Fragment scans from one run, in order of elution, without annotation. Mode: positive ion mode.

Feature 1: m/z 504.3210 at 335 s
|| Product m/z || norm. int. ||
|| 127.0184 || 13 ||
|| 140.0439 || 17 ||
|| 163.0394 || 15 ||
|| 263.0338 || 103 ||
|| 281.0490 || 12 ||
|| 319.0990 || 367 ||
|| 320.1031 || 82 ||
|| 321.1087 || 14 ||
|| 321.2295 || 85 ||
|| 375.1643 || 999 ||
|| 375.2474 || 16 ||
|| 376.1671 || 243 ||
|| 377.1662 || 41 ||
|| 393.1711 || 31 ||
|| 431.2286 || 342 ||
|| 432.2308 || 88 ||
|| 487.2942 || 80 ||
|| 488.2987 || 31 ||

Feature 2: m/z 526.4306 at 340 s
|| Product m/z || norm. int. ||
|| 71.0515 || 314 ||
|| 85.0700 || 393 ||
|| 89.0314 || 601 ||
|| 131.0471 || 486 ||
|| 133.0635 || 564 ||
|| 141.1422 || 559 ||
|| 142.9450 || 356 ||
|| 145.0266 || 351 ||
|| 161.0736 || 356 ||
|| 177.0963 || 458 ||
|| 185.1686 || 333 ||
|| 203.0307 || 328 ||
|| 229.1986 || 999 ||
|| 235.1424 || 310 ||
|| 294.1595 || 314 ||
|| 347.0859 || 666 ||
|| 365.0896 || 416 ||
|| 467.1315 || 467 ||

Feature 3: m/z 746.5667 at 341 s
|| Product m/z || norm. int. ||
|| 87.0142 || 67 ||
|| 89.0309 || 553 ||
|| 117.0637 || 64 ||
|| 131.0480 || 45 ||
|| 133.0620 || 999 ||
|| 134.0663 || 51 ||
|| 175.1158 || 41 ||
|| 176.0445 || 38 ||
|| 177.0924 || 519 ||
|| 178.0958 || 59 ||
|| 221.1203 || 153 ||
|| 233.1593 || 53 ||
|| 265.1523 || 77 ||
|| 327.1946 || 64 ||
|| 547.3313 || 482 ||
|| 548.3312 || 99 ||
|| 689.2156 || 62 ||
|| 746.5642 || 261 ||

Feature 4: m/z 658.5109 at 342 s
|| Product m/z || norm. int. ||
|| 87.0155 || 33 ||
|| 89.0308 || 370 ||
|| 90.0335 || 46 ||
|| 131.0460 || 53 ||
|| 133.0619 || 999 ||
|| 134.0664 || 67 ||
|| 177.0921 || 457 ||
|| 178.0972 || 81 ||
|| 219.1055 || 28 ||
|| 221.1210 || 134 ||
|| 222.1227 || 28 ||
|| 265.1513 || 45 ||
|| 309.1794 || 32 ||
|| 371.2206 || 42 ||
|| 415.2517 || 31 ||
|| 459.2746 || 504 ||
|| 460.2762 || 132 ||
|| 658.5120 || 112 ||

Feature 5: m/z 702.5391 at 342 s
|| Product m/z || norm. int. ||
|| 87.0144 || 58 ||
|| 89.0311 || 447 ||
|| 117.0652 || 149 ||
|| 131.0453 || 74 ||
|| 133.0618 || 999 ||
|| 134.0713 || 44 ||
|| 175.0782 || 57 ||
|| 175.1104 || 57 ||
|| 177.0915 || 585 ||
|| 178.0973 || 86 ||
|| 221.1225 || 137 ||
|| 309.1837 || 63 ||
|| 365.1028 || 58 ||
|| 371.2256 || 65 ||
|| 397.2346 || 57 ||
|| 503.3058 || 425 ||
|| 504.3064 || 106 ||
|| 702.5340 || 127 ||

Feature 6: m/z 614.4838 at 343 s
|| Product m/z || norm. int. ||
|| 89.0309 || 422 ||
|| 117.0659 || 29 ||
|| 133.0613 || 999 ||
|| 134.0647 || 32 ||
|| 175.0767 || 28 ||
|| 177.0918 || 442 ||
|| 178.0969 || 31 ||
|| 195.1055 || 27 ||
|| 221.1203 || 93 ||
|| 265.1516 || 31 ||
|| 283.1636 || 38 ||
|| 309.1828 || 33 ||
|| 327.1925 || 45 ||
|| 371.2178 || 43 ||
|| 415.2480 || 505 ||
|| 416.2527 || 109 ||
|| 437.1868 || 34 ||
|| 614.4834 || 60 ||

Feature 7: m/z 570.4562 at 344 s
|| Product m/z || norm. int. ||
|| 87.0143 || 28 ||
|| 89.0304 || 502 ||
|| 90.0347 || 15 ||
|| 133.0616 || 999 ||
|| 134.0654 || 52 ||
|| 177.0921 || 330 ||
|| 178.0929 || 23 ||
|| 195.1027 || 19 ||
|| 221.1209 || 66 ||
|| 239.1342 || 22 ||
|| 265.1515 || 15 ||
|| 283.1629 || 52 ||
|| 309.1799 || 19 ||
|| 327.1926 || 55 ||
|| 371.2193 || 449 ||
|| 372.2191 || 89 ||
|| 373.2222 || 17 ||
|| 570.4556 || 26 ||

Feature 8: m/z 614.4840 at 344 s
|| Product m/z || norm. int. ||
|| 87.0144 || 80 ||
|| 89.0306 || 469 ||
|| 117.0631 || 38 ||
|| 131.0466 || 49 ||
|| 133.0618 || 999 ||
|| 134.0665 || 114 ||
|| 135.0709 || 26 ||
|| 177.0924 || 502 ||
|| 221.1221 || 106 ||
|| 239.1335 || 27 ||
|| 283.1614 || 32 ||
|| 317.1990 || 24 ||
|| 327.1897 || 47 ||
|| 371.2186 || 79 ||
|| 415.2477 || 467 ||
|| 416.2492 || 103 ||
|| 417.2479 || 34 ||
|| 614.4842 || 60 ||

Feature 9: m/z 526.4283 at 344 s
|| Product m/z || norm. int. ||
|| 89.0308 || 457 ||
|| 90.0323 || 19 ||
|| 101.0309 || 13 ||
|| 107.0445 || 18 ||
|| 131.0463 || 19 ||
|| 133.0618 || 999 ||
|| 134.0657 || 97 ||
|| 177.0921 || 392 ||
|| 178.0952 || 51 ||
|| 195.1045 || 26 ||
|| 221.1218 || 82 ||
|| 239.1345 || 61 ||
|| 283.1631 || 73 ||
|| 327.1908 || 619 ||
|| 328.1930 || 77 ||
|| 347.0841 || 20 ||
|| 365.0958 || 24 ||
|| 509.1446 || 16 ||

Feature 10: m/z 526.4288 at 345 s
|| Product m/z || norm. int. ||
|| 87.0143 || 20 ||
|| 89.0307 || 683 ||
|| 90.0340 || 29 ||
|| 101.0326 || 31 ||
|| 107.0444 || 22 ||
|| 131.0436 || 20 ||
|| 133.0615 || 999 ||
|| 134.0666 || 78 ||
|| 151.0736 || 22 ||
|| 177.0918 || 341 ||
|| 178.0938 || 25 ||
|| 221.1217 || 62 ||
|| 239.1323 || 45 ||
|| 283.1647 || 70 ||
|| 327.1903 || 495 ||
|| 328.1956 || 76 ||
|| 329.1974 || 17 ||
|| 365.0971 || 26 ||

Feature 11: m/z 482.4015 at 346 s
|| Product m/z || norm. int. ||
|| 89.0305 || 688 ||
|| 90.0343 || 72 ||
|| 133.0615 || 999 ||
|| 134.0665 || 58 ||
|| 135.0675 || 15 ||
|| 151.0722 || 42 ||
|| 177.0919 || 357 ||
|| 178.0981 || 37 ||
|| 179.0956 || 13 ||
|| 195.1035 || 98 ||
|| 221.1216 || 18 ||
|| 224.0468 || 12 ||
|| 225.0290 || 16 ||
|| 239.1340 || 86 ||
|| 240.1355 || 16 ||
|| 283.1623 || 596 ||
|| 284.1668 || 68 ||
|| 293.1259 || 13 ||

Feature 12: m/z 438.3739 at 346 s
|| Product m/z || norm. int. ||
|| 85.0708 || 17 ||
|| 89.0306 || 620 ||
|| 90.0343 || 85 ||
|| 109.0769 || 22 ||
|| 133.0615 || 999 ||
|| 134.0658 || 63 ||
|| 140.0449 || 94 ||
|| 151.0741 || 143 ||
|| 151.1240 || 16 ||
|| 152.0792 || 19 ||
|| 174.9959 || 35 ||
|| 177.0919 || 195 ||
|| 195.1046 || 70 ||
|| 231.0623 || 85 ||
|| 239.1336 || 630 ||
|| 240.1377 || 75 ||
|| 287.1262 || 19 ||
|| 380.3087 || 15 ||

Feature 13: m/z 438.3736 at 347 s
|| Product m/z || norm. int. ||
|| 70.0322 || 28 ||
|| 89.0308 || 681 ||
|| 90.0303 || 43 ||
|| 107.0417 || 29 ||
|| 133.0615 || 999 ||
|| 134.0661 || 102 ||
|| 134.9803 || 30 ||
|| 140.0454 || 211 ||
|| 151.0728 || 70 ||
|| 156.9588 || 27 ||
|| 174.9978 || 41 ||
|| 176.0450 || 30 ||
|| 177.0923 || 178 ||
|| 178.0960 || 27 ||
|| 191.0891 || 62 ||
|| 195.1050 || 97 ||
|| 231.0591 || 72 ||
|| 239.1336 || 467 ||

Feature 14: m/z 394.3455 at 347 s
|| Product m/z || norm. int. ||
|| 85.0710 || 43 ||
|| 89.0304 || 999 ||
|| 90.0326 || 65 ||
|| 95.0566 || 39 ||
|| 107.0440 || 69 ||
|| 133.0618 || 951 ||
|| 134.0637 || 67 ||
|| 140.0470 || 61 ||
|| 151.0737 || 246 ||
|| 174.9955 || 182 ||
|| 177.0917 || 113 ||
|| 195.1046 || 997 ||
|| 196.1068 || 96 ||
|| 231.0600 || 62 ||
|| 267.1476 || 41 ||
|| 285.1666 || 82 ||
|| 303.1731 || 92 ||
|| 346.3075 || 38 ||

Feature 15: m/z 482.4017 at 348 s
|| Product m/z || norm. int. ||
|| 133.0638 || 96 ||
|| 167.0356 || 79 ||
|| 207.0135 || 261 ||
|| 223.0475 || 821 ||
|| 224.0478 || 268 ||
|| 225.0264 || 806 ||
|| 226.0257 || 206 ||
|| 227.0234 || 86 ||
|| 281.0381 || 430 ||
|| 282.0393 || 130 ||
|| 283.0272 || 96 ||
|| 284.9986 || 155 ||
|| 297.0692 || 83 ||
|| 299.0504 || 999 ||
|| 300.0497 || 235 ||
|| 301.0493 || 94 ||
|| 355.0616 || 151 ||
|| 356.0644 || 78 ||

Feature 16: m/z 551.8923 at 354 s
|| Product m/z || norm. int. ||
|| 59.0177 || 139 ||
|| 89.0314 || 121 ||
|| 112.0232 || 135 ||
|| 117.0646 || 999 ||
|| 118.0687 || 120 ||
|| 123.0175 || 127 ||
|| 159.1126 || 120 ||
|| 175.1126 || 508 ||
|| 176.1199 || 127 ||
|| 233.1573 || 291 ||
|| 255.1269 || 147 ||
|| 371.2426 || 144 ||
|| 389.2427 || 318 ||
|| 430.2687 || 127 ||
|| 447.2904 || 263 ||
|| 549.3138 || 152 ||
|| 549.3543 || 168 ||
|| 550.3444 || 127 ||

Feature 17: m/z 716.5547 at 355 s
|| Product m/z || norm. int. ||
|| 87.0144 || 61 ||
|| 89.0308 || 325 ||
|| 101.0324 || 99 ||
|| 121.0018 || 137 ||
|| 133.0614 || 999 ||
|| 134.0674 || 60 ||
|| 155.1621 || 54 ||
|| 176.0503 || 93 ||
|| 177.0912 || 421 ||
|| 221.1221 || 158 ||
|| 265.1505 || 74 ||
|| 365.1000 || 57 ||
|| 459.2688 || 72 ||
|| 503.2995 || 414 ||
|| 504.3037 || 138 ||
|| 527.1569 || 58 ||
|| 697.1979 || 78 ||
|| 716.5532 || 232 ||

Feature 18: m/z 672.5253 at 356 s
|| Product m/z || norm. int. ||
|| 89.0305 || 359 ||
|| 101.0320 || 41 ||
|| 117.0644 || 108 ||
|| 133.0620 || 999 ||
|| 134.0668 || 71 ||
|| 177.0920 || 562 ||
|| 178.0946 || 102 ||
|| 221.1210 || 124 ||
|| 222.1253 || 43 ||
|| 265.1481 || 44 ||
|| 283.1568 || 41 ||
|| 327.1848 || 64 ||
|| 329.2789 || 49 ||
|| 365.0957 || 112 ||
|| 415.2424 || 55 ||
|| 459.2736 || 522 ||
|| 460.2741 || 114 ||
|| 672.5233 || 77 ||

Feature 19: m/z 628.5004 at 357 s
|| Product m/z || norm. int. ||
|| 87.0123 || 29 ||
|| 89.0305 || 432 ||
|| 93.0423 || 21 ||
|| 123.0266 || 25 ||
|| 133.0621 || 999 ||
|| 134.0652 || 70 ||
|| 175.0770 || 21 ||
|| 177.0918 || 327 ||
|| 178.0966 || 27 ||
|| 221.1213 || 110 ||
|| 265.1508 || 31 ||
|| 327.1848 || 28 ||
|| 371.2187 || 59 ||
|| 415.2470 || 479 ||
|| 416.2464 || 75 ||
|| 437.1934 || 32 ||
|| 625.0320 || 31 ||
|| 628.4948 || 39 ||

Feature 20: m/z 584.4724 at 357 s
|| Product m/z || norm. int. ||
|| 89.0304 || 651 ||
|| 131.0455 || 36 ||
|| 133.0615 || 999 ||
|| 134.0659 || 75 ||
|| 177.0919 || 459 ||
|| 178.0955 || 36 ||
|| 197.2048 || 31 ||
|| 221.1194 || 116 ||
|| 255.1042 || 29 ||
|| 265.1478 || 39 ||
|| 283.1591 || 86 ||
|| 327.1892 || 73 ||
|| 371.2180 || 825 ||
|| 372.2224 || 144 ||
|| 373.2225 || 72 ||
|| 527.1578 || 167 ||
|| 528.1539 || 31 ||
|| 584.4738 || 82 ||

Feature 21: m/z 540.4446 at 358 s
|| Product m/z || norm. int. ||
|| 89.0303 || 503 ||
|| 90.0349 || 25 ||
|| 115.0490 || 17 ||
|| 133.0612 || 999 ||
|| 134.0667 || 44 ||
|| 176.0467 || 21 ||
|| 177.0922 || 352 ||
|| 178.0959 || 43 ||
|| 195.1044 || 24 ||
|| 221.1239 || 29 ||
|| 239.1311 || 64 ||
|| 256.2472 || 25 ||
|| 282.2675 || 37 ||
|| 283.1608 || 59 ||
|| 327.1912 || 455 ||
|| 328.1935 || 78 ||
|| 497.2826 || 17 ||
|| 537.3448 || 22 ||

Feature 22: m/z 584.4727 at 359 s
|| Product m/z || norm. int. ||
|| 87.0157 || 56 ||
|| 89.0308 || 434 ||
|| 90.0338 || 36 ||
|| 117.0672 || 48 ||
|| 133.0613 || 999 ||
|| 134.0629 || 53 ||
|| 162.0290 || 33 ||
|| 177.0925 || 486 ||
|| 178.1002 || 35 ||
|| 221.1213 || 40 ||
|| 265.1491 || 44 ||
|| 309.1804 || 47 ||
|| 327.1919 || 48 ||
|| 349.2029 || 37 ||
|| 353.2224 || 40 ||
|| 371.2173 || 535 ||
|| 372.2261 || 67 ||
|| 527.1555 || 229 ||

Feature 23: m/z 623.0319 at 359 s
|| Product m/z || norm. int. ||
|| 247.9182 || 44 ||
|| 287.9344 || 48 ||
|| 331.9434 || 101 ||
|| 351.9530 || 64 ||
|| 393.9640 || 165 ||
|| 395.9662 || 43 ||
|| 413.9696 || 105 ||
|| 415.9665 || 117 ||
|| 455.9829 || 142 ||
|| 457.9746 || 45 ||
|| 475.9923 || 255 ||
|| 477.9859 || 357 ||
|| 540.0035 || 792 ||
|| 541.0093 || 75 ||
|| 558.0125 || 328 ||
|| 623.0308 || 999 ||

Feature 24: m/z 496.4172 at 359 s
|| Product m/z || norm. int. ||
|| 85.0716 || 24 ||
|| 89.0305 || 437 ||
|| 90.0339 || 55 ||
|| 133.0619 || 999 ||
|| 134.0645 || 64 ||
|| 136.0488 || 25 ||
|| 140.0447 || 23 ||
|| 151.0754 || 25 ||
|| 177.0916 || 332 ||
|| 178.0969 || 28 ||
|| 195.1038 || 130 ||
|| 209.0623 || 24 ||
|| 221.1215 || 43 ||
|| 239.1331 || 122 ||
|| 258.2330 || 23 ||
|| 283.1622 || 761 ||
|| 284.1661 || 120 ||
|| 459.3440 || 24 ||

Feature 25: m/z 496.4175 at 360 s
|| Product m/z || norm. int. ||
|| 89.0309 || 904 ||
|| 90.0339 || 58 ||
|| 101.0369 || 29 ||
|| 107.0429 || 32 ||
|| 133.0614 || 999 ||
|| 134.0673 || 86 ||
|| 140.0450 || 55 ||
|| 151.0747 || 29 ||
|| 177.0921 || 352 ||
|| 178.0966 || 34 ||
|| 195.1046 || 87 ||
|| 210.0324 || 25 ||
|| 221.1162 || 29 ||
|| 239.1379 || 77 ||
|| 283.1631 || 691 ||
|| 284.1645 || 178 ||
|| 459.3450 || 24 ||

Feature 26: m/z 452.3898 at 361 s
|| Product m/z || norm. int. ||
|| 89.0301 || 764 ||
|| 105.0442 || 28 ||
|| 107.0435 || 41 ||
|| 133.0615 || 999 ||
|| 134.0640 || 72 ||
|| 140.0480 || 30 ||
|| 151.0727 || 87 ||
|| 177.0916 || 219 ||
|| 195.1024 || 82 ||
|| 239.1330 || 631 ||
|| 240.1379 || 47 ||

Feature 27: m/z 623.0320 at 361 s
|| Product m/z || norm. int. ||
|| 186.9448 || 41 ||
|| 269.9265 || 42 ||
|| 290.9128 || 45 ||
|| 331.9490 || 98 ||
|| 351.9535 || 64 ||
|| 352.9369 || 40 ||
|| 393.9642 || 153 ||
|| 411.9789 || 38 ||
|| 413.9737 || 103 ||
|| 415.9651 || 120 ||
|| 455.9834 || 114 ||
|| 457.9769 || 47 ||
|| 475.9893 || 154 ||
|| 477.9839 || 282 ||
|| 540.0048 || 920 ||
|| 541.0058 || 91 ||
|| 558.0139 || 262 ||
|| 623.0313 || 999 ||

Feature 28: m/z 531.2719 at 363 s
|| Product m/z || norm. int. ||
|| 91.0250 || 55 ||
|| 119.0603 || 999 ||
|| 120.0635 || 130 ||
|| 123.0574 || 28 ||
|| 129.0290 || 26 ||
|| 133.0402 || 177 ||
|| 184.9619 || 28 ||
|| 192.0085 || 26 ||
|| 203.0398 || 30 ||
|| 235.1323 || 27 ||
|| 263.1100 || 80 ||
|| 264.1168 || 44 ||
|| 348.0823 || 26 ||
|| 528.1653 || 86 ||
|| 529.1697 || 41 ||
|| 529.3638 || 40 ||

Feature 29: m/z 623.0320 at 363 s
|| Product m/z || norm. int. ||
|| 125.9652 || 52 ||
|| 269.9264 || 62 ||
|| 289.9291 || 46 ||
|| 331.9438 || 86 ||
|| 351.9527 || 61 ||
|| 353.9439 || 51 ||
|| 393.9651 || 172 ||
|| 413.9708 || 147 ||
|| 415.9691 || 83 ||
|| 455.9826 || 142 ||
|| 457.9839 || 59 ||
|| 475.9883 || 173 ||
|| 477.9827 || 316 ||
|| 478.9849 || 50 ||
|| 540.0039 || 945 ||
|| 541.0076 || 80 ||
|| 558.0148 || 302 ||
|| 623.0319 || 999 ||

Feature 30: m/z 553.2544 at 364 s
|| Product m/z || norm. int. ||
|| 89.0315 || 107 ||
|| 121.0676 || 37 ||
|| 131.0829 || 56 ||
|| 140.0450 || 58 ||
|| 157.0994 || 41 ||
|| 176.0473 || 36 ||
|| 287.2453 || 61 ||
|| 365.0949 || 36 ||
|| 375.9892 || 39 ||
|| 419.1773 || 39 ||
|| 550.6198 || 113 ||
|| 551.3444 || 55 ||
|| 551.6313 || 123 ||
|| 553.2535 || 999 ||

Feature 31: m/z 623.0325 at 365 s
|| Product m/z || norm. int. ||
|| 289.9329 || 42 ||
|| 331.9419 || 66 ||
|| 333.9377 || 46 ||
|| 351.9504 || 53 ||
|| 353.9464 || 55 ||
|| 393.9636 || 195 ||
|| 395.9581 || 46 ||
|| 413.9740 || 127 ||
|| 415.9667 || 111 ||
|| 455.9839 || 136 ||
|| 457.9774 || 55 ||
|| 475.9888 || 202 ||
|| 477.9857 || 312 ||
|| 540.0024 || 861 ||
|| 541.0103 || 66 ||
|| 558.0153 || 278 ||
|| 559.0166 || 48 ||
|| 623.0317 || 999 ||

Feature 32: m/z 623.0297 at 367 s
|| Product m/z || norm. int. ||
|| 290.9153 || 52 ||
|| 331.9426 || 80 ||
|| 351.9499 || 77 ||
|| 353.9453 || 63 ||
|| 373.9548 || 53 ||
|| 393.9649 || 195 ||
|| 413.9686 || 111 ||
|| 415.9666 || 103 ||
|| 455.9839 || 179 ||
|| 457.9785 || 70 ||
|| 475.9907 || 159 ||
|| 477.9845 || 289 ||
|| 540.0032 || 750 ||
|| 541.0087 || 136 ||
|| 558.0135 || 238 ||
|| 559.0176 || 42 ||
|| 602.0200 || 39 ||
|| 623.0308 || 999 ||

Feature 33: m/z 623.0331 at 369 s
|| Product m/z || norm. int. ||
|| 125.9663 || 40 ||
|| 291.9310 || 44 ||
|| 331.9445 || 76 ||
|| 351.9498 || 56 ||
|| 353.9446 || 43 ||
|| 393.9650 || 147 ||
|| 395.9606 || 42 ||
|| 413.9706 || 83 ||
|| 415.9676 || 102 ||
|| 455.9826 || 134 ||
|| 457.9753 || 47 ||
|| 475.9884 || 168 ||
|| 477.9839 || 277 ||
|| 478.9803 || 38 ||
|| 540.0049 || 755 ||
|| 541.0089 || 74 ||
|| 558.0155 || 240 ||
|| 623.0319 || 999 ||

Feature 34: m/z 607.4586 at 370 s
|| Product m/z || norm. int. ||
|| 101.0334 || 82 ||
|| 117.0650 || 999 ||
|| 157.0813 || 119 ||
|| 157.1025 || 85 ||
|| 175.1136 || 478 ||
|| 186.1045 || 98 ||
|| 204.1369 || 81 ||
|| 233.1599 || 509 ||
|| 234.1645 || 84 ||
|| 291.2003 || 114 ||
|| 313.1862 || 71 ||
|| 349.2442 || 84 ||
|| 365.0929 || 74 ||
|| 389.2437 || 100 ||
|| 425.2990 || 91 ||
|| 447.2853 || 87 ||
|| 604.8979 || 69 ||
|| 605.4189 || 67 ||

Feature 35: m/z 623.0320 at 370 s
|| Product m/z || norm. int. ||
|| 125.9674 || 43 ||
|| 331.9425 || 121 ||
|| 351.9518 || 67 ||
|| 393.9660 || 93 ||
|| 413.9663 || 88 ||
|| 415.9648 || 86 ||
|| 455.9823 || 146 ||
|| 457.9734 || 46 ||
|| 475.9883 || 150 ||
|| 477.9853 || 285 ||
|| 540.0032 || 898 ||
|| 541.0050 || 91 ||
|| 558.0140 || 265 ||
|| 623.0316 || 999 ||

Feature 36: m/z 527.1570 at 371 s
|| Product m/z || norm. int. ||
|| 113.0340 || 39 ||
|| 140.0456 || 54 ||
|| 184.9584 || 34 ||
|| 347.0866 || 85 ||
|| 365.0997 || 107 ||
|| 527.1558 || 999 ||

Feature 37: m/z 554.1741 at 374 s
|| Product m/z || norm. int. ||
|| 207.0154 || 54 ||
|| 223.0474 || 354 ||
|| 224.0493 || 79 ||
|| 225.0269 || 218 ||
|| 226.0280 || 51 ||
|| 266.9851 || 73 ||
|| 281.0376 || 104 ||
|| 284.9978 || 182 ||
|| 285.9969 || 60 ||
|| 299.0501 || 235 ||
|| 300.0507 || 72 ||
|| 301.0482 || 47 ||
|| 301.1995 || 999 ||
|| 302.2041 || 106 ||
|| 355.0609 || 384 ||
|| 356.0623 || 141 ||
|| 357.0585 || 75 ||
|| 371.0909 || 52 ||

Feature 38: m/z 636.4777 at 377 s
|| Product m/z || norm. int. ||
|| 99.0542 || 136 ||
|| 115.0480 || 82 ||
|| 117.0650 || 999 ||
|| 132.0760 || 69 ||
|| 137.0800 || 152 ||
|| 157.0999 || 158 ||
|| 175.1124 || 938 ||
|| 176.1174 || 111 ||
|| 186.1051 || 113 ||
|| 233.1589 || 549 ||
|| 247.1886 || 94 ||
|| 291.2054 || 252 ||
|| 292.2065 || 142 ||
|| 331.1942 || 81 ||
|| 389.2471 || 78 ||
|| 447.2901 || 87 ||
|| 621.4280 || 87 ||
|| 633.4227 || 158 ||

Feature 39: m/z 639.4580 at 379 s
|| Product m/z || norm. int. ||
|| 99.0530 || 81 ||
|| 101.0320 || 87 ||
|| 115.0486 || 172 ||
|| 117.0653 || 999 ||
|| 137.0822 || 88 ||
|| 157.0994 || 158 ||
|| 166.1082 || 90 ||
|| 175.1131 || 740 ||
|| 176.1166 || 76 ||
|| 186.1040 || 117 ||
|| 204.1419 || 62 ||
|| 233.1587 || 430 ||
|| 234.1616 || 100 ||
|| 291.2035 || 211 ||
|| 331.1997 || 68 ||
|| 349.2473 || 99 ||
|| 389.2446 || 80 ||
|| 487.3207 || 65 ||

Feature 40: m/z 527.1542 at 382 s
|| Product m/z || norm. int. ||
|| 134.9840 || 32 ||
|| 140.0468 || 45 ||
|| 145.0461 || 29 ||
|| 283.2514 || 28 ||
|| 347.0876 || 83 ||
|| 348.0912 || 25 ||
|| 365.0958 || 143 ||
|| 429.9086 || 48 ||
|| 527.1553 || 999 ||

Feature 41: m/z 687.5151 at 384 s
|| Product m/z || norm. int. ||
|| 101.0331 || 159 ||
|| 108.0589 || 201 ||
|| 115.0481 || 410 ||
|| 117.0653 || 558 ||
|| 145.0260 || 850 ||
|| 157.0812 || 434 ||
|| 157.0988 || 283 ||
|| 163.0382 || 999 ||
|| 164.0445 || 140 ||
|| 173.0971 || 169 ||
|| 175.1123 || 890 ||
|| 176.1167 || 215 ||
|| 204.1378 || 140 ||
|| 233.1597 || 545 ||
|| 291.2074 || 237 ||
|| 325.1009 || 625 ||
|| 365.1055 || 138 ||
|| 685.4360 || 254 ||

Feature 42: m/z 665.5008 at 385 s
|| Product m/z || norm. int. ||
|| 59.0174 || 73 ||
|| 99.0536 || 115 ||
|| 108.0590 || 134 ||
|| 115.0492 || 126 ||
|| 117.0649 || 999 ||
|| 137.0825 || 95 ||
|| 145.0259 || 218 ||
|| 163.0419 || 143 ||
|| 175.1134 || 713 ||
|| 233.1615 || 587 ||
|| 291.2032 || 358 ||
|| 365.0947 || 76 ||
|| 407.2990 || 76 ||
|| 495.2703 || 93 ||
|| 527.1456 || 135 ||
|| 619.3950 || 75 ||
|| 622.0293 || 759 ||
|| 662.4307 || 74 ||

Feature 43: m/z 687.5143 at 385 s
|| Product m/z || norm. int. ||
|| 84.9961 || 363 ||
|| 115.0490 || 380 ||
|| 117.0656 || 889 ||
|| 127.0135 || 246 ||
|| 145.0249 || 999 ||
|| 161.0957 || 202 ||
|| 163.0378 || 999 ||
|| 175.1130 || 903 ||
|| 176.0438 || 192 ||
|| 186.1059 || 204 ||
|| 233.1577 || 462 ||
|| 291.2049 || 221 ||
|| 325.1019 || 657 ||
|| 326.1045 || 225 ||
|| 349.2494 || 281 ||
|| 365.0917 || 275 ||
|| 684.4458 || 183 ||
|| 685.4290 || 298 ||

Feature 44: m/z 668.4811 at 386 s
|| Product m/z || norm. int. ||
|| 99.0522 || 137 ||
|| 108.0590 || 193 ||
|| 117.0656 || 996 ||
|| 137.0831 || 112 ||
|| 145.0267 || 189 ||
|| 157.0824 || 75 ||
|| 157.1002 || 78 ||
|| 163.0400 || 270 ||
|| 166.1061 || 84 ||
|| 175.1125 || 999 ||
|| 186.1066 || 92 ||
|| 233.1588 || 431 ||
|| 291.2011 || 158 ||
|| 349.2477 || 70 ||
|| 527.1605 || 89 ||
|| 621.4170 || 80 ||
|| 622.0310 || 492 ||
|| 623.0331 || 72 ||

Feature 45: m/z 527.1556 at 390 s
|| Product m/z || norm. int. ||
|| 127.1253 || 27 ||
|| 133.0620 || 31 ||
|| 140.0447 || 26 ||
|| 164.9043 || 30 ||
|| 176.0438 || 42 ||
|| 184.9595 || 29 ||
|| 191.1627 || 30 ||
|| 203.0344 || 29 ||
|| 219.1290 || 30 ||
|| 272.0720 || 30 ||
|| 283.1654 || 42 ||
|| 347.0845 || 94 ||
|| 348.0908 || 43 ||
|| 365.0976 || 233 ||
|| 464.3121 || 35 ||
|| 525.2294 || 28 ||
|| 525.2630 || 27 ||
|| 527.1569 || 999 ||

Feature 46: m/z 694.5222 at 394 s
|| Product m/z || norm. int. ||
|| 101.0689 || 121 ||
|| 108.0593 || 163 ||
|| 115.0489 || 249 ||
|| 117.0654 || 813 ||
|| 118.0683 || 85 ||
|| 137.0835 || 128 ||
|| 157.0986 || 177 ||
|| 175.1125 || 999 ||
|| 176.1154 || 128 ||
|| 186.1036 || 140 ||
|| 204.1360 || 88 ||
|| 215.1522 || 88 ||
|| 233.1587 || 374 ||
|| 234.1625 || 109 ||
|| 291.2055 || 236 ||
|| 425.3115 || 88 ||
|| 527.1583 || 145 ||
|| 621.4170 || 106 ||

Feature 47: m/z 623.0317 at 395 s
|| Product m/z || norm. int. ||
|| 223.0467 || 84 ||
|| 225.0255 || 78 ||
|| 284.9946 || 59 ||
|| 289.9371 || 55 ||
|| 299.0506 || 80 ||
|| 331.9417 || 67 ||
|| 355.0623 || 231 ||
|| 365.0919 || 52 ||
|| 393.9647 || 188 ||
|| 413.9695 || 77 ||
|| 415.9671 || 158 ||
|| 455.9873 || 98 ||
|| 475.9889 || 139 ||
|| 477.9828 || 353 ||
|| 540.0032 || 743 ||
|| 541.0092 || 79 ||
|| 558.0125 || 205 ||
|| 623.0331 || 999 ||

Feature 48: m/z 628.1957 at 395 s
|| Product m/z || norm. int. ||
|| 223.0476 || 560 ||
|| 224.0468 || 126 ||
|| 225.0275 || 181 ||
|| 266.9847 || 116 ||
|| 281.0382 || 187 ||
|| 284.9967 || 270 ||
|| 285.9991 || 86 ||
|| 299.0494 || 332 ||
|| 300.0523 || 102 ||
|| 301.0482 || 81 ||
|| 341.0076 || 105 ||
|| 355.0607 || 999 ||
|| 356.0607 || 344 ||
|| 357.0573 || 179 ||
|| 359.0211 || 181 ||
|| 360.0199 || 86 ||
|| 371.0913 || 191 ||
|| 429.0797 || 78 ||

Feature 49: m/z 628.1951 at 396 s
|| Product m/z || norm. int. ||
|| 73.0157 || 125 ||
|| 223.0465 || 616 ||
|| 224.0467 || 120 ||
|| 225.0276 || 288 ||
|| 266.9840 || 184 ||
|| 281.0400 || 199 ||
|| 284.9976 || 440 ||
|| 285.9955 || 115 ||
|| 299.0501 || 515 ||
|| 300.0508 || 154 ||
|| 341.0086 || 110 ||
|| 355.0602 || 999 ||
|| 356.0609 || 485 ||
|| 357.0581 || 266 ||
|| 359.0184 || 287 ||
|| 371.0917 || 198 ||
|| 372.0941 || 106 ||
|| 429.0840 || 96 ||

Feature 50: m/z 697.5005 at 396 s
|| Product m/z || norm. int. ||
|| 87.0153 || 109 ||
|| 99.0520 || 254 ||
|| 108.0588 || 270 ||
|| 115.0495 || 412 ||
|| 117.0647 || 999 ||
|| 137.0821 || 190 ||
|| 157.0808 || 184 ||
|| 157.0999 || 343 ||
|| 166.1080 || 117 ||
|| 175.1121 || 976 ||
|| 186.1048 || 207 ||
|| 204.1368 || 114 ||
|| 233.1581 || 480 ||
|| 291.2039 || 192 ||
|| 331.1971 || 103 ||
|| 389.2364 || 107 ||
|| 527.1639 || 159 ||
|| 621.4146 || 153 ||

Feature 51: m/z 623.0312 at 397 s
|| Product m/z || norm. int. ||
|| 125.9669 || 61 ||
|| 331.9453 || 83 ||
|| 351.9508 || 85 ||
|| 355.0593 || 59 ||
|| 365.1005 || 46 ||
|| 373.9573 || 47 ||
|| 393.9649 || 170 ||
|| 394.9667 || 47 ||
|| 413.9777 || 102 ||
|| 415.9666 || 119 ||
|| 455.9816 || 113 ||
|| 457.9806 || 77 ||
|| 475.9850 || 200 ||
|| 477.9817 || 273 ||
|| 540.0016 || 864 ||
|| 541.0040 || 69 ||
|| 558.0180 || 257 ||
|| 623.0310 || 999 ||

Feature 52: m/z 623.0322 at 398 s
|| Product m/z || norm. int. ||
|| 117.0660 || 59 ||
|| 289.9325 || 57 ||
|| 311.9330 || 62 ||
|| 331.9461 || 107 ||
|| 351.9496 || 84 ||
|| 355.0591 || 51 ||
|| 365.0986 || 53 ||
|| 393.9614 || 206 ||
|| 413.9692 || 162 ||
|| 415.9655 || 175 ||
|| 443.3451 || 250 ||
|| 455.9840 || 201 ||
|| 475.9902 || 191 ||
|| 477.9870 || 380 ||
|| 540.0032 || 773 ||
|| 541.0111 || 90 ||
|| 558.0152 || 296 ||
|| 623.0317 || 999 ||

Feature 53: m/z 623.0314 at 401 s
|| Product m/z || norm. int. ||
|| 140.0473 || 36 ||
|| 204.9573 || 43 ||
|| 269.9208 || 38 ||
|| 289.9312 || 40 ||
|| 331.9448 || 89 ||
|| 351.9522 || 38 ||
|| 353.9463 || 58 ||
|| 393.9635 || 198 ||
|| 413.9695 || 110 ||
|| 415.9702 || 94 ||
|| 455.9809 || 157 ||
|| 475.9874 || 145 ||
|| 477.9848 || 298 ||
|| 478.9872 || 51 ||
|| 540.0038 || 754 ||
|| 541.0081 || 70 ||
|| 558.0130 || 212 ||
|| 623.0316 || 999 ||

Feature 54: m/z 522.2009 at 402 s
|| Product m/z || norm. int. ||
|| 70.0355 || 55 ||
|| 84.9990 || 663 ||
|| 97.0003 || 100 ||
|| 123.0551 || 55 ||
|| 127.0134 || 449 ||
|| 132.9624 || 67 ||
|| 145.0265 || 999 ||
|| 163.0397 || 584 ||
|| 176.0409 || 64 ||
|| 184.9645 || 95 ||
|| 203.0352 || 70 ||
|| 325.1032 || 114 ||
|| 347.0815 || 108 ||
|| 365.0949 || 162 ||
|| 419.2604 || 69 ||
|| 519.3959 || 58 ||

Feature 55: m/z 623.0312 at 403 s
|| Product m/z || norm. int. ||
|| 184.9604 || 45 ||
|| 331.9412 || 80 ||
|| 351.9532 || 77 ||
|| 354.9364 || 44 ||
|| 393.9635 || 206 ||
|| 413.9693 || 177 ||
|| 415.9655 || 131 ||
|| 455.9780 || 109 ||
|| 457.9773 || 63 ||
|| 475.9904 || 125 ||
|| 477.9844 || 217 ||
|| 478.9850 || 46 ||
|| 539.9471 || 56 ||
|| 540.0036 || 719 ||
|| 541.0026 || 63 ||
|| 558.0140 || 311 ||
|| 559.0172 || 45 ||
|| 623.0318 || 999 ||

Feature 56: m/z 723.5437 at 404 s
|| Product m/z || norm. int. ||
|| 99.0523 || 225 ||
|| 101.0676 || 123 ||
|| 108.0584 || 120 ||
|| 115.0492 || 542 ||
|| 117.0647 || 950 ||
|| 137.0828 || 204 ||
|| 157.0800 || 250 ||
|| 157.1006 || 199 ||
|| 175.1135 || 999 ||
|| 176.1167 || 169 ||
|| 186.1034 || 252 ||
|| 233.1582 || 615 ||
|| 234.1624 || 123 ||
|| 291.2071 || 171 ||
|| 349.2495 || 164 ||
|| 389.2456 || 185 ||
|| 407.2915 || 157 ||
|| 447.2903 || 154 ||

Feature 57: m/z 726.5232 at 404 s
|| Product m/z || norm. int. ||
|| 87.0147 || 97 ||
|| 99.0534 || 108 ||
|| 108.0576 || 114 ||
|| 115.0493 || 439 ||
|| 117.0648 || 607 ||
|| 137.0831 || 94 ||
|| 157.0793 || 99 ||
|| 157.0996 || 239 ||
|| 175.1125 || 999 ||
|| 186.1041 || 227 ||
|| 233.1599 || 525 ||
|| 291.2047 || 306 ||
|| 313.1849 || 95 ||
|| 389.2440 || 104 ||
|| 407.2912 || 102 ||
|| 447.2850 || 115 ||
|| 505.3319 || 122 ||
|| 679.4562 || 117 ||

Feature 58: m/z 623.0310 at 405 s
|| Product m/z || norm. int. ||
|| 125.9652 || 48 ||
|| 269.9242 || 65 ||
|| 329.9468 || 50 ||
|| 331.9434 || 71 ||
|| 333.9398 || 51 ||
|| 351.9479 || 81 ||
|| 393.9630 || 172 ||
|| 413.9700 || 126 ||
|| 415.9634 || 73 ||
|| 455.9828 || 118 ||
|| 457.9774 || 73 ||
|| 475.9904 || 174 ||
|| 477.9850 || 304 ||
|| 540.0049 || 803 ||
|| 541.0108 || 97 ||
|| 558.0139 || 282 ||
|| 559.0235 || 42 ||
|| 623.0299 || 999 ||

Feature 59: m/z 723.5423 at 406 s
|| Product m/z || norm. int. ||
|| 87.0156 || 111 ||
|| 115.0491 || 660 ||
|| 116.0525 || 119 ||
|| 117.0645 || 999 ||
|| 118.0676 || 111 ||
|| 137.0802 || 168 ||
|| 157.0827 || 161 ||
|| 157.1006 || 270 ||
|| 175.1132 || 849 ||
|| 185.0959 || 232 ||
|| 186.1041 || 196 ||
|| 233.1586 || 566 ||
|| 234.1583 || 126 ||
|| 291.2030 || 293 ||
|| 349.2513 || 122 ||
|| 365.0969 || 150 ||
|| 447.2897 || 195 ||
|| 505.3329 || 126 ||

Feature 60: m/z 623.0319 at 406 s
|| Product m/z || norm. int. ||
|| 269.9289 || 50 ||
|| 289.9322 || 84 ||
|| 331.9432 || 87 ||
|| 333.9401 || 40 ||
|| 353.9451 || 53 ||
|| 365.1032 || 41 ||
|| 373.9543 || 61 ||
|| 393.9654 || 132 ||
|| 413.9706 || 157 ||
|| 415.9668 || 121 ||
|| 455.9863 || 88 ||
|| 457.9830 || 64 ||
|| 475.9892 || 125 ||
|| 477.9837 || 300 ||
|| 540.0034 || 723 ||
|| 541.0017 || 89 ||
|| 558.0154 || 283 ||
|| 623.0329 || 999 ||

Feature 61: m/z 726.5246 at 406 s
|| Product m/z || norm. int. ||
|| 99.0537 || 177 ||
|| 115.0494 || 656 ||
|| 117.0648 || 725 ||
|| 157.0998 || 306 ||
|| 175.1128 || 999 ||
|| 185.0954 || 107 ||
|| 186.1047 || 156 ||
|| 231.1418 || 113 ||
|| 233.1586 || 496 ||
|| 234.1649 || 117 ||
|| 243.1388 || 108 ||
|| 244.1509 || 86 ||
|| 291.2043 || 146 ||
|| 313.1844 || 92 ||
|| 365.0933 || 178 ||
|| 445.2687 || 123 ||
|| 447.2849 || 91 ||
|| 527.1573 || 227 ||

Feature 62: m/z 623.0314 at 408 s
|| Product m/z || norm. int. ||
|| 269.9232 || 43 ||
|| 290.9171 || 46 ||
|| 311.9384 || 42 ||
|| 331.9442 || 95 ||
|| 351.9487 || 48 ||
|| 365.0952 || 58 ||
|| 393.9600 || 99 ||
|| 395.9590 || 53 ||
|| 413.9685 || 92 ||
|| 415.9691 || 106 ||
|| 455.9828 || 143 ||
|| 457.9809 || 74 ||
|| 475.9880 || 170 ||
|| 477.9836 || 256 ||
|| 540.0039 || 796 ||
|| 541.0099 || 67 ||
|| 558.0127 || 268 ||
|| 623.0323 || 999 ||

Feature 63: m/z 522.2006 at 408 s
|| Product m/z || norm. int. ||
|| 84.9975 || 349 ||
|| 97.0008 || 87 ||
|| 97.0755 || 51 ||
|| 123.0165 || 83 ||
|| 127.0142 || 393 ||
|| 128.0162 || 52 ||
|| 145.0260 || 999 ||
|| 146.0298 || 77 ||
|| 163.0384 || 576 ||
|| 164.0435 || 84 ||
|| 176.0446 || 55 ||
|| 179.0084 || 60 ||
|| 203.0441 || 69 ||
|| 324.3246 || 57 ||
|| 325.0999 || 90 ||
|| 347.0851 || 114 ||
|| 360.1363 || 52 ||
|| 365.0952 || 252 ||

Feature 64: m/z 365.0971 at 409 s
|| Product m/z || norm. int. ||
|| 97.0383 || 69 ||
|| 176.0091 || 58 ||
|| 203.0390 || 163 ||
|| 365.0956 || 999 ||

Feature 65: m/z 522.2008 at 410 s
|| Product m/z || norm. int. ||
|| 84.9993 || 385 ||
|| 86.0031 || 78 ||
|| 97.0028 || 65 ||
|| 127.0137 || 279 ||
|| 134.9784 || 83 ||
|| 145.0269 || 999 ||
|| 163.0381 || 537 ||
|| 164.0441 || 102 ||
|| 184.8734 || 116 ||
|| 184.9646 || 50 ||
|| 267.0921 || 53 ||
|| 325.1028 || 87 ||
|| 341.1997 || 59 ||
|| 365.0945 || 321 ||
|| 481.2846 || 95 ||
|| 519.3508 || 60 ||

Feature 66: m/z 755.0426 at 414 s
|| Product m/z || norm. int. ||
|| 99.0514 || 231 ||
|| 108.0565 || 170 ||
|| 115.0487 || 773 ||
|| 117.0650 || 999 ||
|| 137.0840 || 193 ||
|| 157.0791 || 278 ||
|| 157.0984 || 483 ||
|| 175.1131 || 937 ||
|| 185.0965 || 383 ||
|| 186.1054 || 249 ||
|| 215.1295 || 308 ||
|| 233.1590 || 739 ||
|| 244.1515 || 215 ||
|| 291.2021 || 224 ||
|| 325.1035 || 179 ||
|| 365.0955 || 245 ||
|| 505.3327 || 210 ||
|| 527.1613 || 216 ||

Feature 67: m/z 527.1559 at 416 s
|| Product m/z || norm. int. ||
|| 89.0302 || 28 ||
|| 127.0136 || 13 ||
|| 133.0611 || 25 ||
|| 140.0437 || 19 ||
|| 145.0287 || 13 ||
|| 177.0058 || 13 ||
|| 177.9848 || 24 ||
|| 184.9600 || 25 ||
|| 268.9855 || 14 ||
|| 347.0852 || 94 ||
|| 365.0955 || 246 ||
|| 366.1020 || 23 ||
|| 375.1935 || 15 ||
|| 467.1267 || 25 ||
|| 509.1541 || 24 ||
|| 527.1553 || 999 ||

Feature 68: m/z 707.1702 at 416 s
|| Product m/z || norm. int. ||
|| 223.0462 || 60 ||
|| 225.0252 || 52 ||
|| 284.9968 || 38 ||
|| 299.0511 || 59 ||
|| 300.0483 || 44 ||
|| 301.0479 || 45 ||
|| 343.0057 || 33 ||
|| 355.0593 || 103 ||
|| 356.0637 || 100 ||
|| 357.0605 || 170 ||
|| 358.0592 || 52 ||
|| 359.0174 || 47 ||
|| 360.0208 || 38 ||
|| 361.0204 || 59 ||
|| 365.0979 || 234 ||
|| 373.0878 || 38 ||
|| 429.0881 || 39 ||
|| 707.1693 || 999 ||

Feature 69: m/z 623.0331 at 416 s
|| Product m/z || norm. int. ||
|| 125.9656 || 43 ||
|| 290.9165 || 54 ||
|| 331.9435 || 110 ||
|| 333.9374 || 44 ||
|| 351.9544 || 46 ||
|| 353.9488 || 54 ||
|| 365.0970 || 57 ||
|| 393.9632 || 157 ||
|| 395.9624 || 43 ||
|| 413.9744 || 125 ||
|| 415.9608 || 74 ||
|| 455.9807 || 243 ||
|| 475.9879 || 191 ||
|| 477.9830 || 227 ||
|| 540.0038 || 822 ||
|| 541.0029 || 61 ||
|| 558.0168 || 243 ||
|| 623.0310 || 999 ||

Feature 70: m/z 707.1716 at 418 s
|| Product m/z || norm. int. ||
|| 117.0638 || 70 ||
|| 163.0382 || 78 ||
|| 184.9623 || 64 ||
|| 203.0345 || 77 ||
|| 287.0991 || 50 ||
|| 295.2236 || 52 ||
|| 355.0694 || 91 ||
|| 357.0578 || 91 ||
|| 360.0190 || 62 ||
|| 362.0262 || 52 ||
|| 363.0192 || 55 ||
|| 365.0978 || 999 ||
|| 366.1000 || 199 ||
|| 431.0869 || 53 ||
|| 527.1537 || 228 ||
|| 551.3202 || 55 ||
|| 607.3950 || 69 ||
|| 707.1693 || 791 ||

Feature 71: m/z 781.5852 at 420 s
|| Product m/z || norm. int. ||
|| 99.0527 || 190 ||
|| 108.0581 || 160 ||
|| 115.0490 || 392 ||
|| 117.0648 || 999 ||
|| 157.0809 || 294 ||
|| 157.1000 || 150 ||
|| 175.1121 || 855 ||
|| 185.0963 || 145 ||
|| 186.1053 || 366 ||
|| 233.1580 || 646 ||
|| 244.1514 || 184 ||
|| 291.2040 || 273 ||
|| 365.0978 || 192 ||
|| 389.2408 || 207 ||
|| 447.2882 || 267 ||
|| 527.1642 || 185 ||
|| 621.4263 || 158 ||
|| 679.4604 || 200 ||

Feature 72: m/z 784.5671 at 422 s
|| Product m/z || norm. int. ||
|| 81.0003 || 195 ||
|| 99.0515 || 313 ||
|| 115.0482 || 525 ||
|| 117.0653 || 926 ||
|| 157.0792 || 365 ||
|| 157.0983 || 228 ||
|| 163.0395 || 192 ||
|| 175.1127 || 999 ||
|| 186.1047 || 386 ||
|| 233.1599 || 261 ||
|| 291.2040 || 265 ||
|| 365.0966 || 206 ||
|| 447.2890 || 199 ||
|| 505.3306 || 285 ||
|| 527.1558 || 436 ||
|| 621.4137 || 200 ||
|| 679.4685 || 243 ||
|| 781.6986 || 320 ||

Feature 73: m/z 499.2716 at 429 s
|| Product m/z || norm. int. ||
|| 123.0189 || 36 ||
|| 151.0504 || 34 ||
|| 176.0470 || 37 ||
|| 179.0524 || 39 ||
|| 184.9600 || 45 ||
|| 203.0340 || 78 ||
|| 254.0284 || 37 ||
|| 365.0976 || 118 ||
|| 366.1529 || 36 ||
|| 497.3757 || 74 ||
|| 499.2704 || 999 ||

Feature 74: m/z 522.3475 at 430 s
|| Product m/z || norm. int. ||
|| 84.9989 || 312 ||
|| 97.0037 || 118 ||
|| 123.0238 || 116 ||
|| 127.0139 || 330 ||
|| 145.0261 || 999 ||
|| 162.8860 || 124 ||
|| 163.0392 || 619 ||
|| 164.9068 || 118 ||
|| 177.9951 || 118 ||
|| 184.8677 || 140 ||
|| 184.9587 || 134 ||
|| 254.0282 || 255 ||
|| 327.1903 || 121 ||
|| 364.1789 || 116 ||
|| 365.0968 || 728 ||
|| 520.3347 || 135 ||

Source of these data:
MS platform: impact HD
Study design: Amycolatopsis sp. AA4 was grown on ISP2 agar and extracted to profile its metabolites by LC-MS/MS. Culture extracts are run alongside uninoculated medium controls, analysis blanks and pooled QC samples.
This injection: medium: ISP2 agar; extract: 50% methanol in water; method: C18 reversed phase, positive ESI, Q-TOF (impact HD); run type: medium control
Data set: Amycolatopsis sp AA4 - small dataset
